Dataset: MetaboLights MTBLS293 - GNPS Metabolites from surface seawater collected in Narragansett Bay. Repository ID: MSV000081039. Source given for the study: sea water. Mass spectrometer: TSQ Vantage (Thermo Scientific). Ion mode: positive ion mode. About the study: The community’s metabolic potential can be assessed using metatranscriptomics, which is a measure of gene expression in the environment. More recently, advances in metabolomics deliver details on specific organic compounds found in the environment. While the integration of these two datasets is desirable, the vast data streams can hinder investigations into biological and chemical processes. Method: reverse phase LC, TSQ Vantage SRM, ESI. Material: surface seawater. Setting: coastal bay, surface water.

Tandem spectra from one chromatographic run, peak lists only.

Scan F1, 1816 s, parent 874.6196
829.319	100
569.113	81
600.470	81
687.091	80
738.482	73
806.662	71
523.239	68
697.557	66
706.592	64
321.332	57

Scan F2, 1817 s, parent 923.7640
641.518	100
639.555	44
319.199	16
321.306	9
625.553	8
787.651	7
864.544	7
640.413	7
613.502	5
374.312	5

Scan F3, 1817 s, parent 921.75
861.551	100
639.567	33
684.319	20
529.258	14
885.542	13
787.342	12
319.371	12
760.090	11
801.546	11
638.485	10

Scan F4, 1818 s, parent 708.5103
663.248	100
607.223	23
665.038	11
640.554	4
690.514	4
648.382	3
649.451	3
557.996	2

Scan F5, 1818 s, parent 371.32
258.991	100
129.025	69
146.891	63
240.839	42
111.013	17
353.224	7
315.253	4
312.106	4
290.136	4
329.190	4

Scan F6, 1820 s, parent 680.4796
663.390	100
664.120	51
621.328	49
645.885	33
664.670	33
635.348	30
624.232	28
569.289	25
662.629	25
607.625	23

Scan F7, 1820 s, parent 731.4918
663.360	100
713.602	58
662.446	38
393.144	37
655.394	34
573.668	25
669.541	25
513.395	24
533.614	23
585.475	21

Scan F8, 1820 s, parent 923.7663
642.452	100
640.482	54
641.478	46
639.560	30
321.219	15
628.280	14
319.153	14
865.450	10
805.851	8
668.590	8

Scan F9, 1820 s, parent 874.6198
619.606	100
760.758	78
672.869	65
675.382	56
667.264	52
551.665	50
872.784	50
623.308	48
697.305	41
530.739	37

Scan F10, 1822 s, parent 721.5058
661.415	100
703.165	29
584.732	25
663.378	19
601.523	17
554.479	14
618.427	9
516.724	8
495.170	7
664.505	7

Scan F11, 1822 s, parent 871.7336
615.383	100
321.231	45
573.218	8
551.679	5
768.436	4
616.327	4
319.266	3
726.029	3
756.759	2
583.624	2

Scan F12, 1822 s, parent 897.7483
642.441	100
641.413	62
614.453	45
615.485	35
319.381	21
616.450	20
643.644	18
613.331	15
320.252	14
321.295	14

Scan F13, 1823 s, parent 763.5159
393.293	100
703.458	82
643.477	35
663.256	19
497.253	18
626.716	17
596.193	14
655.286	12
394.118	10
549.370	9

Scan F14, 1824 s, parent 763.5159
705.072	100
601.199	63
648.710	61
704.384	53
696.310	52
656.451	48
695.667	41
661.474	30
706.851	28
717.658	24

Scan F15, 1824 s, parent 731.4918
731.491	100
564.200	56
703.548	56
595.684	54
393.299	46
313.143	39
672.408	39
671.419	30
518.889	29
655.398	29

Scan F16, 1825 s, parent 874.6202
617.672	100
738.304	32
685.324	23
684.449	22
615.474	21
322.165	20
595.290	14
856.338	12
616.396	11
813.400	11

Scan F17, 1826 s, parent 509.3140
441.062	100
342.024	73
490.844	39
373.044	33
332.185	18
348.170	18
463.385	16
392.768	15
472.836	15
449.316	11

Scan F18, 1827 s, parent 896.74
639.501	100
613.532	54
319.174	40
615.515	7
760.883	6
611.448	6
836.636	3
597.589	2
594.633	2
736.569	2

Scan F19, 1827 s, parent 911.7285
614.481	100
654.435	70
613.678	50
655.630	32
628.567	24
627.516	18
774.559	16
653.467	16
730.357	16
615.674	15

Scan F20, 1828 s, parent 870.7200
613.436	100
319.220	35
733.852	9
633.499	8
598.674	7
666.532	5
694.051	5
401.250	4
852.429	4
834.413	4

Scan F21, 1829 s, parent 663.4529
608.276	100
607.257	51
552.219	34
551.190	27
496.172	6
212.146	5
495.199	3

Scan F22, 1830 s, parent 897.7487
641.380	100
615.581	36
613.416	31
319.329	29
642.402	18
321.209	10
614.435	8
320.239	6
640.478	5
599.316	5

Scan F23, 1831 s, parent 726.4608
652.905	100
670.309	93
431.262	79
610.392	64
582.481	60
548.258	56
607.975	54
707.467	50
484.217	49
447.400	48

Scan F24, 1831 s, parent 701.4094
566.445	100
684.482	71
370.963	59
444.947	58
666.430	42
428.932	39
281.005	37
655.371	35
430.849	34
667.033	32

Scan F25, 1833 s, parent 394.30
282.159	100
281.128	73
376.308	20
377.126	15
326.145	12
302.224	10
161.016	10
276.957	9
225.283	9
295.325	7

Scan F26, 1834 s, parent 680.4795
663.493	100
662.314	17
620.323	11
661.679	8
661.127	8
559.717	6
622.516	6
426.472	6
638.822	5
567.486	5

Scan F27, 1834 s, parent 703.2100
566.753	100
634.882	46
430.725	42
684.757	20
340.967	15
533.344	14
667.525	14
371.010	12
643.446	12
428.801	11

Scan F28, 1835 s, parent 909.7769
613.484	100
653.624	45
849.260	24
772.562	18
652.482	13
614.562	12
637.428	11
473.358	10
845.835	10
341.928	9

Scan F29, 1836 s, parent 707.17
663.282	100
647.416	44
646.300	9
688.620	8
586.361	8
532.310	8
689.399	8
587.507	7
570.572	7
512.854	6

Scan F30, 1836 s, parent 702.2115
431.259	100
567.737	92
446.805	62
625.986	31
576.939	28
668.755	20
635.575	20
661.462	19
360.210	19
371.077	17

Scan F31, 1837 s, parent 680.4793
665.342	100
647.654	99
646.455	70
623.182	61
600.998	59
423.478	58
410.867	52
431.350	51
546.614	49
379.256	47

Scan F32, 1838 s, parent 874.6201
618.496	100
602.900	73
807.176	70
624.739	58
822.411	55
670.768	46
579.549	45
857.489	45
738.649	36
535.270	32

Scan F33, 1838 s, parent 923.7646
641.465	100
639.574	39
321.162	16
319.211	7
640.355	6
864.301	6
625.477	5
320.334	4
627.613	3
906.297	2

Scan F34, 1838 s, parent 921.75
921.754	100
861.523	10
639.490	4
801.545	3
605.689	1
800.809	1
903.607	1
638.725	1
621.486	1
853.678	1

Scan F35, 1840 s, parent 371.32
258.984	100
146.910	71
128.920	62
240.966	33
110.984	24
355.084	18
328.991	13
353.273	11
254.842	9
354.380	8

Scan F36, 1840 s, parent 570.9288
318.904	100
316.993	26
317.906	20
554.176	7
436.801	6
555.276	5
504.680	3
427.245	3
456.077	3
467.537	2

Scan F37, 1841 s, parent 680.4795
664.137	100
311.176	72
664.679	53
519.264	48
599.318	44
437.382	43
612.958	42
470.413	37
621.602	36
561.581	34

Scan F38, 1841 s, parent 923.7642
642.563	100
641.492	54
640.542	41
639.447	25
788.854	17
321.322	17
319.383	13
322.157	12
668.676	12
626.350	11

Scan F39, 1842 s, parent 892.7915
833.491	100
621.897	20
756.863	19
775.506	18
773.675	18
875.408	17
704.834	9
857.861	8
639.246	8
637.623	7

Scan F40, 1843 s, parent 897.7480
642.480	100
641.456	30
615.504	28
614.479	25
616.614	18
762.504	14
613.420	12
321.225	11
319.339	9
320.313	8

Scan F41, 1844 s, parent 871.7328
615.540	100
321.263	21
616.679	6
840.626	5
614.834	4
573.441	4
566.838	3
734.824	3
551.893	3
836.068	3

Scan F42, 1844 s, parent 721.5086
661.411	100
467.155	41
601.466	38
584.572	35
355.351	22
475.265	18
495.371	18
469.224	17
602.743	17
391.229	13

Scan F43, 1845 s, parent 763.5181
703.378	100
393.251	54
643.371	44
604.495	36
622.659	36
626.291	33
709.151	29
609.437	29
707.195	29
656.924	27

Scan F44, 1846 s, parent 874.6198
672.854	100
559.862	86
760.173	85
715.799	81
709.478	80
694.164	80
774.431	64
740.644	61
837.521	59
779.926	55

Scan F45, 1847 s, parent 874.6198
617.602	100
616.480	61
814.218	53
813.648	28
495.293	20
391.176	19
781.928	16
615.422	15
789.236	13
828.569	12

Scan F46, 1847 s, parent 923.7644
640.600	100
863.540	42
639.558	41
641.338	21
786.632	20
319.190	19
855.142	14
719.481	13
637.910	11
787.628	11

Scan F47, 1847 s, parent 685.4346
668.509	100
550.802	94
604.311	71
233.972	66
360.893	50
643.462	47
619.114	47
618.244	45
611.890	39
530.322	27

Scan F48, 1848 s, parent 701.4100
683.488	100
564.375	39
613.300	14
584.951	13
655.603	10
641.237	10
533.015	9
571.474	9
674.153	9
657.341	9

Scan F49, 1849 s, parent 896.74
639.467	100
613.531	53
319.256	38
599.651	7
611.453	6
623.652	4
828.051	3
546.346	3
559.337	3
848.724	3

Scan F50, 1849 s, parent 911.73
614.635	100
613.514	55
614.098	30
615.612	30
628.564	26
654.416	26
626.404	24
655.543	22
627.534	19
333.311	18

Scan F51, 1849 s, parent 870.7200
613.401	100
319.228	28
573.680	8
718.851	7
612.815	7
650.688	6
852.161	5
588.245	5
585.575	5
814.818	3

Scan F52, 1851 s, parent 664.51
608.222	100
552.211	48
212.178	25
453.485	16
607.364	13
551.320	12
605.405	9
618.760	4
359.336	4
545.417	4

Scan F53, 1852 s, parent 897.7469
641.536	100
613.581	41
319.156	31
615.534	30
321.264	16
614.625	13
599.603	8
640.499	7
642.467	7
320.321	7

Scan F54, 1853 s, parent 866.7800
806.489	100
746.249	23
798.453	16
848.794	14
812.569	13
451.434	12
754.692	12
593.464	10
730.546	9
822.237	9

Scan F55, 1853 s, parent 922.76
639.478	100
862.386	13
319.384	11
634.805	7
650.974	7
608.362	6
578.821	5
860.979	4
734.249	4
660.462	4

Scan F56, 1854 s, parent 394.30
282.094	100
281.188	100
352.092	31
376.339	30
380.362	22
367.131	19
348.057	18
312.317	18
336.115	18
310.078	16

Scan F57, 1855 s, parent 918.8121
894.513	100
788.404	85
871.971	83
782.421	79
883.839	76
457.163	70
869.656	70
901.267	67
619.451	62
900.710	57

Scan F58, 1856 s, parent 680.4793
663.373	100
662.487	90
661.399	69
612.698	61
633.658	44
652.317	30
423.499	30
310.031	29
645.433	28
401.371	26

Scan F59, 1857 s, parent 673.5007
319.224	100
655.336	81
377.213	48
375.233	38
376.123	36
363.193	25
321.303	24
646.196	20
642.042	19
615.684	18

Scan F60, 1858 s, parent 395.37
255.185	100
311.336	92
258.961	92
326.824	70
377.104	68
243.127	62
241.089	58
173.129	47
213.171	42
161.094	38

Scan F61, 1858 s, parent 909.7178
613.488	100
653.427	72
627.589	26
625.556	15
614.401	10
654.588	6
355.950	4
483.315	4
605.498	4
629.182	3

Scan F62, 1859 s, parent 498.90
430.777	100
362.799	38
226.756	16
481.074	13
429.995	6
480.299	6
332.181	4
261.298	4
452.804	4
416.409	4

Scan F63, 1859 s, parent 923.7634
641.531	100
639.518	40
640.431	14
319.247	14
642.502	8
321.218	8
625.431	4
864.705	4
291.280	3
788.657	3

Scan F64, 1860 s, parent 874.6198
814.805	100
738.490	97
647.733	74
617.620	62
521.430	62
356.991	50
857.357	44
749.004	41
574.264	41
604.009	39

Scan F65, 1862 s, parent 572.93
318.894	100
316.849	21
317.727	13
555.302	5
457.126	4
554.266	3
417.400	3
504.264	3
368.788	3
437.117	2

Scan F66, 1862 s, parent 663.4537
607.322	100
551.257	45
635.189	7
645.453	5
606.619	5
603.416	5
595.625	4
620.850	3
261.172	3
445.195	3

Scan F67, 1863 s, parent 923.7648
641.500	100
642.594	99
640.572	55
639.546	20
626.378	19
865.453	16
321.222	16
907.509	9
322.281	8
856.821	8

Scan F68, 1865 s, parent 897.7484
642.516	100
614.437	41
615.445	38
641.473	25
321.221	21
613.515	21
616.448	18
321.935	13
319.377	12
643.564	11

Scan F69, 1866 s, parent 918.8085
619.645	100
859.497	65
883.323	63
918.800	55
851.516	45
873.449	39
901.504	34
655.246	27
865.534	24
837.640	24

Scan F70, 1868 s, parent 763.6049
703.379	100
393.414	83
717.497	49
733.657	42
392.826	37
657.167	35
726.857	30
490.892	28
745.645	27
694.794	23

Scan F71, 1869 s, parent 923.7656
640.536	100
641.783	81
863.511	76
786.593	50
639.709	46
803.534	38
638.880	37
833.511	32
319.029	26
311.139	25

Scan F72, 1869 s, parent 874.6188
874.617	100
617.623	34
616.388	23
323.258	20
737.419	13
738.429	12
772.541	10
615.639	9
713.227	8
670.530	8

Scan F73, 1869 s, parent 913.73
656.557	100
513.334	50
616.372	49
615.716	40
655.548	24
633.603	17
614.387	16
561.419	14
776.718	13
657.508	13

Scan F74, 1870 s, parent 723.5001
663.432	100
602.341	28
586.834	27
705.340	15
526.897	15
413.442	14
654.638	13
600.221	12
425.377	11
589.579	10

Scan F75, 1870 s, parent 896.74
639.563	100
613.424	62
319.095	32
836.670	4
611.432	4
780.389	4
778.603	3
617.579	3
760.215	3
841.609	3

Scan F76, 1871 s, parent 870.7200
613.476	100
319.321	33
603.313	4
578.402	4
591.432	4
614.455	4
852.354	3
718.653	3
801.945	3
802.767	3

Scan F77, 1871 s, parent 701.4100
683.389	100
616.856	39
643.221	27
632.731	25
503.126	18
633.484	17
311.122	17
657.370	16
473.333	15
457.495	14

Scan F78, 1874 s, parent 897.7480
641.441	100
615.586	46
613.500	26
321.234	26
319.288	20
642.558	10
599.430	7
614.387	5
762.682	4
577.615	4

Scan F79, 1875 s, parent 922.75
639.526	100
319.109	20
606.317	7
665.312	6
625.436	5
786.454	5
864.427	4
861.515	4
742.005	4
638.657	4

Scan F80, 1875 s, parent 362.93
226.867	100
344.038	7
322.068	4
200.145	3
305.025	3
250.199	3
335.371	3
347.154	3
348.197	2
294.785	2

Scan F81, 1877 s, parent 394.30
281.107	100
282.095	70
278.936	29
322.397	27
290.096	24
276.165	20
311.151	19
259.013	16
165.173	13
186.066	13

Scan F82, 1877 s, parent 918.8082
875.658	100
637.749	69
537.423	68
339.395	57
603.395	39
836.571	39
661.793	39
839.037	35
900.421	35
858.880	29

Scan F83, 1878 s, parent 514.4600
233.171	100
514.460	72
378.767	20
432.281	11
497.149	10
468.477	9
471.724	9
426.114	8
505.406	8
403.129	7

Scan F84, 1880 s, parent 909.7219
613.518	100
653.402	64
625.645	29
603.778	15
627.519	12
876.949	10
850.449	9
605.565	8
614.750	8
892.576	6

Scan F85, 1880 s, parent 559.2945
422.983	100
499.193	51
518.366	38
509.319	37
425.196	33
452.888	29
540.352	29
211.894	27
445.333	27
354.920	27

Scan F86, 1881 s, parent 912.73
655.509	100
613.470	84
615.538	63
319.282	25
629.610	17
614.345	11
870.405	9
750.506	8
631.481	8
340.905	7

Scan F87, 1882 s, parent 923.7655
641.473	100
639.509	54
319.294	17
321.297	13
613.509	5
640.508	5
667.495	4
585.416	4
788.758	4
642.188	4

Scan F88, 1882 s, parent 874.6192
814.868	100
857.720	96
749.015	76
707.400	59
618.489	57
815.620	54
469.303	47
483.308	46
627.662	41
801.451	34

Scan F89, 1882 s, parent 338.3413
256.134	100
321.298	81
303.238	76
268.230	9
149.178	8
198.241	5
123.117	5
282.295	5
184.050	5
240.303	5

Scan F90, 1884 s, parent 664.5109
608.220	100
212.180	80
453.513	39
605.340	37
633.961	15
551.079	14
544.542	14
604.464	12
607.359	12
543.333	11

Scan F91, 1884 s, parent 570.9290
318.962	100
316.968	49
317.912	22
555.398	10
446.944	9
526.294	5
259.805	5
436.873	5
412.165	5
549.389	4

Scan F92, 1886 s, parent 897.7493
642.384	100
641.463	48
614.506	45
319.141	41
616.693	32
320.232	27
615.279	25
616.118	23
830.659	21
613.384	20

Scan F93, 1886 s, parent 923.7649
642.480	100
640.624	29
641.504	28
639.475	18
319.273	15
321.365	7
788.390	6
640.113	5
643.328	5
864.940	5

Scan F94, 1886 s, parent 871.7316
615.418	100
321.251	15
616.454	6
584.975	5
319.212	4
551.341	4
812.773	3
322.338	3
573.550	3
614.557	3

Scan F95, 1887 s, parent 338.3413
322.264	100
304.314	65
321.265	35
303.152	24
256.243	20
257.273	12
255.087	7
163.053	6
241.296	5
240.217	5

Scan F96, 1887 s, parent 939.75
642.432	100
640.522	97
656.686	70
641.713	58
654.507	55
639.745	47
823.690	43
655.413	43
920.702	28
653.641	26

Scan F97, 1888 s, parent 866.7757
806.353	100
702.527	64
798.559	42
575.311	37
746.507	30
373.405	27
750.412	25
596.421	24
710.507	24
740.630	22

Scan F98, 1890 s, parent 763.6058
703.330	100
626.812	34
745.512	29
601.713	29
719.497	29
635.981	28
694.389	22
713.403	20
603.106	20
731.546	19

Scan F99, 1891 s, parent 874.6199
616.627	100
617.565	93
856.189	33
575.555	26
591.372	23
615.535	23
323.372	22
322.096	20
705.518	16
566.734	16

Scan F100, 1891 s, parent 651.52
514.676	100
339.384	43
633.219	31
582.815	31
591.555	29
395.345	26
508.228	24
588.610	18
459.263	18
566.673	16
